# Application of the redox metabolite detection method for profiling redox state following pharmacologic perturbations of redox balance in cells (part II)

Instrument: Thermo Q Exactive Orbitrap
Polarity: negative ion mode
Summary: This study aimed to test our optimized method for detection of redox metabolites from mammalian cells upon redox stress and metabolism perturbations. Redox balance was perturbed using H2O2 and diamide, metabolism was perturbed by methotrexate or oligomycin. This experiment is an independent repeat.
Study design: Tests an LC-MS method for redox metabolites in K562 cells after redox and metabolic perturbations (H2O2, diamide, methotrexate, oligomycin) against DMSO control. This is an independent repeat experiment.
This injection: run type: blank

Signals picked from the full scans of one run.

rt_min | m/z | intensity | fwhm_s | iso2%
1.04 | 183.066 | 4.2e4 | 18 | -
1.04 | 213.113 | 4.1e4 | 18 | -
1.07 | 165.092 | 4.9e4 | 79 | -
1.07 | 180.034 | 4.4e4 | 17 | -
1.07 | 213.077 | 4.1e4 | 18 | -
1.15 | 166.054 | 1.8e6 | 13 | -
1.15 | 112.986 | 5.9e5 | 9 | -
1.15 | 223.799 | 1.2e5 | 11 | -
1.15 | 221.801 | 1.1e5 | 8 | -
1.15 | 225.796 | 6.7e4 | 30 | -
1.15 | 99.009 | 5.0e4 | 53 | -
1.15 | 214.833 | 4.5e4 | 22 | -
1.15 | 179.071 | 4.1e4 | 34 | -
1.18 | 121.030 | 1.9e6 | 25 | -
1.18 | 125.900 | 1.1e5 | 17 | -
1.18 | 163.040 | 5.8e4 | 20 | -
1.18 | 404.105 | 4.7e4 | 8 | -
1.18 | 116.072 | 4.1e4 | 28 | -
1.22 | 73.030 | 7.2e5 | 11 | -
1.22 | 81.046 | 5.6e5 | 11 | -
1.26 | 166.054 | 1.8e6 | 11 | -
1.29 | 88.040 | 4.8e4 | 20 | -
1.29 | 215.093 | 4.2e4 | 48 | -
1.33 | 163.113 | 4.8e4 | 101 | -
1.36 | 173.046 | 5.4e4 | 33 | -
1.36 | 114.902 | 5.1e4 | 135 | -
1.36 | 210.979 | 4.8e4 | 26 | -
1.36 | 255.124 | 4.7e4 | 12 | -
1.36 | 268.119 | 4.2e4 | 22 | -
1.40 | 81.046 | 5.4e5 | 15 | -
1.40 | 125.900 | 9.4e4 | 9 | -
1.40 | 191.129 | 6.1e4 | 76 | -
1.40 | 97.030 | 5.1e4 | 17 | -
1.40 | 197.082 | 4.7e4 | 87 | -
1.40 | 72.993 | 4.5e4 | 41 | -
1.40 | 201.077 | 4.4e4 | 22 | -
1.40 | 203.835 | 4.3e4 | 11 | -
1.40 | 153.056 | 4.2e4 | 80 | -
1.40 | 262.153 | 4.2e4 | 7 | -
1.40 | 177.056 | 4.2e4 | 13 | -
1.40 | 99.082 | 4.2e4 | 9 | -
1.40 | 239.067 | 4.0e4 | 22 | -
1.44 | 163.040 | 4.5e4 | 17 | -
1.51 | 122.968 | 5.3e5 | 22 | -
1.55 | 121.030 | 1.7e6 | 41 | -
1.55 | 125.900 | 9.5e4 | 11 | -
1.55 | 84.009 | 5.7e4 | 62 | -
1.55 | 105.961 | 5.3e4 | 13 | -
1.55 | 116.080 | 4.3e4 | 63 | -
1.58 | 96.978 | 9.3e4 | 28 | -
1.58 | 88.040 | 4.6e4 | 15 | -
1.62 | 323.022 | 4.1e4 | 11 | -
1.62 | 205.833 | 4.1e4 | 41 | -
1.65 | 166.054 | 1.9e6 | 26 | -
1.65 | 112.986 | 4.7e5 | 15 | -
1.65 | 635.482 | 7.4e4 | 7 | -
1.67 | 313.079 | 1.3e5 | 11 | -
1.73 | 323.022 | 4.1e4 | 13 | -
1.76 | 369.981 | 8.3e5 | 8 | 4
1.76 | 298.943 | 5.9e5 | 7 | 5
1.76 | 105.960 | 4.9e4 | 24 | -
1.80 | 143.108 | 1.3e6 | 31 | -
1.80 | 89.024 | 3.6e5 | 39 | -
1.80 | 239.060 | 3.1e5 | 26 | -
1.80 | 211.171 | 4.0e4 | 46 | -
1.80 | 271.228 | 3.9e4 | 18 | -
1.84 | 225.150 | 1.2e5 | 12 | -
1.84 | 239.129 | 1.0e5 | 13 | -
1.84 | 96.978 | 8.8e4 | 35 | -
1.84 | 125.900 | 7.1e4 | 11 | -
1.84 | 214.190 | 5.3e4 | 66 | -
1.84 | 107.934 | 4.4e4 | 81 | -
1.87 | 241.145 | 4.1e5 | 8 | -
1.87 | 197.155 | 1.7e5 | 13 | -
1.87 | 267.160 | 1.0e5 | 8 | -
1.87 | 460.331 | 5.9e4 | 44 | -
1.87 | 215.129 | 5.8e4 | 13 | -
1.87 | 195.139 | 5.1e4 | 11 | -
1.89 | 269.140 | 1.7e5 | 9 | -
1.95 | 253.145 | 2.4e5 | 9 | -
1.95 | 209.155 | 7.9e4 | 15 | -
1.98 | 157.124 | 1.2e7 | 9 | -
1.98 | 165.041 | 9.2e5 | 11 | -
1.98 | 122.968 | 5.7e5 | 11 | -
1.98 | 81.046 | 5.6e5 | 24 | -
1.98 | 166.041 | 8.7e4 | 13 | -
1.98 | 167.038 | 5.7e4 | 11 | -
1.98 | 135.030 | 5.6e4 | 122 | -
1.98 | 196.984 | 4.7e4 | 127 | -
2.02 | 149.010 | 5.9e4 | 11 | -
2.02 | 127.897 | 4.4e4 | 15 | -
2.02 | 132.030 | 4.0e4 | 103 | -
2.02 | 163.040 | 4.0e4 | 61 | -
2.02 | 165.092 | 4.0e4 | 11 | -
2.05 | 143.108 | 1.8e6 | 70 | -
2.05 | 173.118 | 2.5e5 | 20 | -
2.16 | 178.096 | 5.1e4 | 35 | -
2.20 | 129.092 | 6.7e5 | 13 | -
2.20 | 125.900 | 7.0e4 | 15 | -
2.20 | 214.190 | 4.4e4 | 105 | -
2.20 | 130.051 | 4.1e4 | 90 | -
2.24 | 122.968 | 5.8e5 | 9 | -
2.24 | 205.087 | 5.1e4 | 15 | -
2.27 | 81.046 | 6.0e5 | 11 | -
2.27 | 163.077 | 6.6e4 | 109 | -
2.27 | 142.981 | 4.0e4 | 9 | -
2.31 | 216.124 | 4.9e4 | 26 | -
2.31 | 181.014 | 4.5e4 | 57 | -
2.31 | 123.045 | 4.3e4 | 35 | -
2.35 | 140.072 | 4.0e4 | 33 | -
2.38 | 121.030 | 1.8e6 | 17 | -
2.38 | 73.030 | 6.1e5 | 20 | -
2.38 | 238.128 | 1.2e5 | 81 | -
2.38 | 116.080 | 4.3e4 | 111 | -
2.42 | 309.102 | 5.8e4 | 8 | -
2.42 | 213.077 | 4.5e4 | 105 | -
2.45 | 105.960 | 4.2e4 | 26 | -
2.45 | 170.082 | 4.1e4 | 83 | -
2.49 | 96.977 | 7.6e4 | 9 | -
2.49 | 262.145 | 4.0e4 | 7 | -
2.53 | 81.046 | 4.3e5 | 11 | -
2.53 | 156.943 | 5.8e4 | 170 | -
2.56 | 133.014 | 4.6e4 | 125 | -
2.60 | 91.022 | 1.9e6 | 20 | 4
2.60 | 74.991 | 1.5e5 | 13 | -
2.60 | 92.022 | 9.9e4 | 15 | -
2.60 | 193.087 | 4.8e4 | 33 | -
2.60 | 119.035 | 4.6e4 | 233 | -
2.60 | 127.897 | 4.4e4 | 28 | -
2.60 | 93.001 | 4.2e4 | 17 | -
2.64 | 166.054 | 2.1e6 | 57 | -
2.64 | 122.968 | 5.9e5 | 11 | -
2.64 | 310.878 | 1.8e5 | 416 | -
2.64 | 416.843 | 1.3e5 | 86 | -
2.67 | 223.077 | 4.0e4 | 20 | -
2.71 | 73.029 | 6.1e5 | 11 | -
2.71 | 156.139 | 6.1e4 | 55 | -
2.71 | 128.997 | 4.6e4 | 52 | -
2.71 | 153.056 | 4.0e4 | 22 | -
2.75 | 81.046 | 5.6e5 | 13 | -
2.75 | 96.977 | 9.2e4 | 20 | -
2.78 | 125.900 | 6.1e4 | 17 | -
2.93 | 73.030 | 6.1e5 | 15 | -
2.96 | 96.977 | 9.8e4 | 11 | -
3.04 | 100.986 | 9.8e5 | 146 | -
3.04 | 350.871 | 1.6e5 | 404 | -
3.04 | 250.037 | 6.7e4 | 63 | -
3.04 | 337.206 | 4.4e4 | 55 | -
3.04 | 123.045 | 4.0e4 | 9 | -
3.07 | 121.030 | 1.9e6 | 20 | -
3.07 | 125.900 | 1.0e5 | 9 | -
3.07 | 223.799 | 7.5e4 | 5 | -
3.07 | 221.801 | 6.1e4 | 4 | -
3.07 | 213.012 | 4.7e4 | 33 | -
3.07 | 96.989 | 4.2e4 | 17 | -
3.11 | 254.221 | 4.3e4 | 6 | -
3.15 | 166.054 | 2.1e6 | 44 | -
3.15 | 96.977 | 9.5e4 | 28 | -
3.15 | 381.204 | 4.1e4 | 44 | -
3.18 | 112.986 | 3.5e5 | 37 | -
3.22 | 89.024 | 3.4e5 | 168 | -
3.22 | 341.196 | 7.0e4 | 37 | -
3.22 | 125.900 | 5.2e4 | 11 | -
3.22 | 347.886 | 4.4e4 | 20 | -
3.29 | 122.968 | 5.9e5 | 28 | -
3.36 | 182.931 | 4.1e4 | 17 | -
3.40 | 197.118 | 5.8e4 | 15 | -
3.40 | 522.806 | 4.6e4 | 10 | -
3.44 | 73.030 | 6.0e5 | 15 | -
3.44 | 142.981 | 4.0e4 | 28 | -
3.47 | 114.020 | 4.0e4 | 114 | -
3.51 | 248.080 | 6.8e4 | 49 | -
3.51 | 99.009 | 4.5e4 | 105 | -
3.58 | 166.054 | 2.1e6 | 20 | -
3.58 | 96.977 | 9.4e4 | 9 | -
3.62 | 137.941 | 9.2e4 | 81 | -
3.62 | 178.977 | 5.5e4 | 17 | -
3.62 | 125.900 | 5.4e4 | 15 | -
3.62 | 132.030 | 4.0e4 | 15 | -
3.66 | 112.986 | 8.2e5 | 33 | -
3.66 | 73.029 | 5.9e5 | 9 | -
3.66 | 135.945 | 2.4e5 | 61 | -
3.66 | 116.929 | 1.7e5 | 24 | -
3.66 | 84.991 | 1.2e5 | 24 | -
3.66 | 162.983 | 6.5e4 | 41 | -
3.66 | 266.151 | 5.7e4 | 74 | -
3.66 | 514.285 | 4.3e4 | 81 | -
3.66 | 163.040 | 4.3e4 | 118 | -
3.66 | 118.993 | 4.3e4 | 13 | -
3.66 | 169.000 | 4.2e4 | 20 | -
3.66 | 134.072 | 4.1e4 | 161 | -
3.73 | 194.906 | 5.1e4 | 33 | -
3.76 | 96.977 | 1.1e5 | 11 | -
3.84 | 163.113 | 5.3e4 | 100 | -
3.87 | 81.046 | 6.0e5 | 20 | -
3.87 | 133.066 | 5.2e4 | 179 | -
3.91 | 73.029 | 5.6e5 | 15 | -
3.91 | 115.076 | 4.6e5 | 70 | -
3.91 | 110.976 | 4.6e4 | 44 | -
3.91 | 173.046 | 4.0e4 | 162 | -
3.95 | 121.030 | 2.0e6 | 33 | -
3.95 | 105.960 | 6.2e4 | 11 | -
3.95 | 125.900 | 5.9e4 | 11 | -
3.95 | 136.863 | 4.8e4 | 57 | -
3.95 | 153.056 | 4.0e4 | 15 | -
4.02 | 99.009 | 4.0e4 | 116 | -
4.09 | 122.968 | 6.0e5 | 26 | -
4.09 | 125.900 | 5.7e4 | 9 | -
4.17 | 73.030 | 5.4e5 | 9 | -
4.24 | 96.977 | 8.0e4 | 9 | -
4.24 | 125.900 | 6.5e4 | 13 | -
4.31 | 143.108 | 1.0e6 | 155 | -
4.31 | 81.046 | 6.2e5 | 39 | -
4.31 | 109.041 | 4.1e4 | 70 | -
4.35 | 166.054 | 2.2e6 | 52 | -
4.35 | 112.986 | 4.4e5 | 20 | -
4.38 | 94.981 | 2.7e6 | 85 | -
4.38 | 456.835 | 6.8e4 | 113 | -
4.38 | 125.900 | 5.7e4 | 15 | -
4.42 | 197.082 | 4.0e4 | 111 | -
4.42 | 114.936 | 4.0e4 | 41 | -
4.53 | 194.082 | 5.3e4 | 177 | -
4.57 | 257.982 | 1.8e5 | 16 | -
4.57 | 96.977 | 1.0e5 | 11 | -
4.57 | 197.118 | 4.8e4 | 190 | -
4.60 | 100.986 | 9.6e5 | 52 | -
4.60 | 122.968 | 6.4e5 | 50 | -
4.60 | 394.966 | 5.5e5 | 17 | 8
4.64 | 121.030 | 1.6e6 | 52 | -
4.67 | 294.135 | 7.5e4 | 280 | -
4.67 | 393.958 | 4.2e4 | 23 | -
4.75 | 91.022 | 7.2e5 | 28 | -
4.75 | 135.030 | 4.8e4 | 68 | -
4.78 | 81.046 | 6.3e5 | 37 | -
4.86 | 699.482 | 4.2e4 | 21 | -
4.89 | 125.900 | 6.5e4 | 9 | -
4.93 | 119.035 | 4.2e4 | 135 | -
5.00 | 115.076 | 4.2e5 | 61 | -
5.04 | 121.030 | 1.6e6 | 15 | -
5.04 | 125.900 | 4.3e4 | 28 | -
5.04 | 226.994 | 4.1e4 | 39 | -
5.08 | 96.978 | 7.9e4 | 17 | -
5.08 | 215.093 | 4.1e4 | 33 | -
5.11 | 235.134 | 7.2e4 | 285 | -
5.15 | 207.139 | 7.0e4 | 384 | -
5.15 | 236.125 | 6.7e4 | 92 | -
5.15 | 523.940 | 5.4e4 | 39 | -
5.22 | 91.022 | 7.9e5 | 44 | -
5.22 | 188.093 | 4.5e4 | 129 | -
5.33 | 216.124 | 4.8e4 | 90 | -
5.40 | 81.046 | 5.0e5 | 22 | -
5.44 | 121.030 | 1.7e6 | 22 | -
5.51 | 166.054 | 2.3e6 | 94 | -
5.51 | 96.977 | 9.7e4 | 13 | -
5.51 | 427.307 | 4.8e4 | 13 | -
5.51 | 221.118 | 4.2e4 | 44 | -
5.55 | 201.077 | 4.0e4 | 35 | -
5.58 | 292.192 | 9.1e4 | 312 | -
5.58 | 483.948 | 7.7e4 | 234 | -
5.66 | 96.977 | 7.5e4 | 9 | -
5.69 | 89.024 | 3.0e5 | 260 | -
5.73 | 100.986 | 1.0e6 | 50 | -
5.73 | 122.968 | 7.0e5 | 31 | -
5.73 | 116.929 | 4.2e5 | 28 | -
5.73 | 170.102 | 6.6e4 | 181 | -
5.73 | 367.883 | 4.8e4 | 7 | -
5.73 | 170.082 | 4.3e4 | 61 | -
5.77 | 153.042 | 4.1e4 | 22 | -
5.80 | 121.030 | 1.8e6 | 26 | -
5.84 | 96.978 | 7.7e4 | 11 | -
5.88 | 100.986 | 9.2e5 | 13 | -
5.88 | 125.900 | 4.1e4 | 9 | -
5.91 | 81.046 | 4.2e5 | 26 | -
5.91 | 146.966 | 4.0e5 | 15 | -
5.91 | 355.188 | 1.0e5 | 100 | -
5.91 | 213.067 | 4.1e4 | 96 | -
5.95 | 101.981 | 5.1e4 | 68 | -
6.02 | 122.968 | 5.9e5 | 20 | -
6.09 | 121.030 | 1.8e6 | 13 | -
6.13 | 116.929 | 5.9e5 | 24 | -
6.17 | 91.022 | 7.5e5 | 35 | -
6.17 | 377.984 | 1.5e5 | 383 | -
6.17 | 116.035 | 3.9e4 | 44 | -
6.20 | 121.030 | 1.9e6 | 11 | -
6.20 | 96.978 | 7.9e4 | 24 | -
6.28 | 417.976 | 1.1e5 | 310 | -
6.39 | 100.986 | 9.2e5 | 33 | -
6.39 | 116.929 | 7.1e5 | 9 | -
6.39 | 122.968 | 6.0e5 | 11 | -
6.39 | 81.046 | 3.2e5 | 28 | -
6.42 | 135.971 | 3.4e5 | 42 | -
6.46 | 119.050 | 4.6e4 | 162 | -
6.50 | 122.968 | 5.5e5 | 9 | -
6.50 | 629.907 | 4.4e4 | 61 | -
6.57 | 166.054 | 2.4e6 | 133 | -
6.57 | 290.029 | 8.0e4 | 205 | -
6.71 | 115.076 | 3.9e5 | 46 | -
6.75 | 116.929 | 7.6e5 | 13 | -
6.79 | 94.981 | 1.9e6 | 131 | -
6.79 | 141.056 | 4.2e4 | 79 | -
6.82 | 91.022 | 7.0e5 | 17 | -
6.82 | 122.968 | 6.4e5 | 13 | -
6.82 | 73.030 | 5.4e5 | 31 | -
6.82 | 272.019 | 9.9e4 | 282 | -
6.82 | 589.913 | 5.9e4 | 151 | -
6.82 | 223.077 | 4.7e4 | 10 | -
6.90 | 96.977 | 7.8e4 | 17 | -
7.00 | 121.030 | 2.9e6 | 48 | -
7.00 | 165.027 | 4.4e4 | 17 | -
7.00 | 125.061 | 4.0e4 | 31 | -
7.11 | 112.937 | 5.6e4 | 66 | -
7.19 | 96.977 | 6.6e4 | 15 | -
7.22 | 116.929 | 8.3e5 | 7 | -
7.22 | 312.011 | 2.0e5 | 406 | -
7.22 | 187.061 | 5.0e4 | 218 | -
7.26 | 115.076 | 3.9e5 | 310 | -
7.26 | 135.971 | 3.5e5 | 100 | -
7.26 | 272.883 | 5.8e4 | 38 | -
7.26 | 165.012 | 5.7e4 | 17 | -
7.26 | 165.026 | 5.3e4 | 13 | -
7.30 | 91.022 | 7.3e5 | 20 | -
7.30 | 122.968 | 6.0e5 | 20 | -
7.33 | 116.929 | 7.7e5 | 11 | -
7.41 | 121.030 | 3.2e6 | 28 | -
7.41 | 100.986 | 9.4e5 | 9 | -
7.41 | 128.035 | 1.2e5 | 168 | -
7.41 | 248.973 | 1.0e5 | 6 | -
7.44 | 232.925 | 4.0e4 | 8 | -
7.48 | 207.103 | 4.0e4 | 50 | -
7.55 | 170.997 | 2.4e5 | 476 | -
7.59 | 165.013 | 5.2e4 | 13 | -
7.59 | 165.027 | 4.5e4 | 9 | -
7.62 | 122.968 | 6.1e5 | 33 | -
7.62 | 268.924 | 1.1e5 | 323 | -
7.66 | 117.929 | 1.3e5 | 422 | -
7.70 | 121.030 | 2.8e6 | 15 | -
7.73 | 201.077 | 4.6e4 | 124 | -
7.81 | 73.030 | 5.1e5 | 24 | -
7.84 | 131.071 | 4.1e4 | 109 | -
7.88 | 165.026 | 4.9e4 | 13 | -
7.88 | 139.077 | 4.2e4 | 50 | -
7.88 | 163.077 | 4.1e4 | 72 | -
7.88 | 250.921 | 4.0e4 | 9 | -
7.91 | 165.012 | 7.6e4 | 17 | -
7.95 | 96.977 | 5.1e4 | 15 | -
8.06 | 121.030 | 3.8e6 | 9 | -
8.06 | 248.973 | 8.3e4 | 8 | -
8.06 | 167.023 | 6.6e4 | 81 | -
8.10 | 100.986 | 9.4e5 | 41 | -
8.10 | 116.929 | 8.8e5 | 9 | -
8.10 | 137.987 | 8.5e4 | 253 | -
8.10 | 114.934 | 5.8e4 | 227 | -
8.10 | 384.876 | 4.2e4 | 5 | -
8.10 | 72.993 | 4.1e4 | 33 | -
8.13 | 506.833 | 1.0e5 | 341 | -
8.13 | 96.978 | 6.1e4 | 13 | -
8.21 | 400.869 | 4.3e5 | 564 | -
8.24 | 367.883 | 5.3e4 | 28 | -
8.28 | 96.977 | 4.5e4 | 9 | -
8.28 | 93.019 | 4.0e4 | 28 | -
8.32 | 122.968 | 5.7e5 | 9 | -
8.32 | 226.994 | 6.2e4 | 7 | -
8.39 | 167.023 | 7.4e4 | 17 | -
8.39 | 197.082 | 4.1e4 | 50 | -
8.42 | 132.030 | 4.7e4 | 103 | -
8.42 | 237.871 | 4.4e4 | 57 | -
8.46 | 100.986 | 8.9e5 | 20 | -
8.46 | 91.022 | 7.5e5 | 41 | -
8.46 | 73.029 | 4.6e5 | 68 | -
8.46 | 135.030 | 2.4e5 | 17 | -
8.46 | 291.895 | 5.9e4 | 4 | -
8.53 | 166.054 | 1.5e6 | 26 | -
8.53 | 98.025 | 4.5e4 | 61 | -
8.53 | 182.964 | 4.2e4 | 55 | -
8.57 | 116.929 | 9.4e5 | 33 | -
8.57 | 91.022 | 7.4e5 | 15 | -
8.57 | 440.861 | 1.9e5 | 414 | -
8.57 | 103.040 | 4.1e4 | 76 | -
8.61 | 134.895 | 1.4e5 | 11 | -
8.61 | 165.027 | 6.3e4 | 15 | -
8.61 | 136.892 | 5.6e4 | 9 | -
8.61 | 141.056 | 4.3e4 | 20 | -
8.75 | 100.986 | 9.1e5 | 26 | -
8.79 | 116.929 | 7.6e5 | 15 | -
8.86 | 386.034 | 5.2e4 | 34 | -
8.86 | 96.977 | 4.8e4 | 11 | -
8.90 | 304.901 | 4.0e4 | 7 | -
8.93 | 206.950 | 2.3e5 | 727 | -
8.93 | 367.883 | 6.3e4 | 13 | -
8.93 | 311.892 | 5.7e4 | 10 | -
8.93 | 344.878 | 5.7e4 | 9 | -
8.93 | 165.027 | 5.6e4 | 11 | -
8.93 | 336.889 | 5.1e4 | 14 | -
8.97 | 116.929 | 8.2e5 | 11 | -
8.97 | 138.942 | 5.2e4 | 59 | -
9.01 | 228.932 | 1.1e6 | 672 | -
9.01 | 91.022 | 6.9e5 | 17 | -
9.01 | 122.968 | 6.4e5 | 41 | -
9.01 | 294.904 | 6.4e5 | 596 | -
9.01 | 334.897 | 5.9e5 | 577 | -
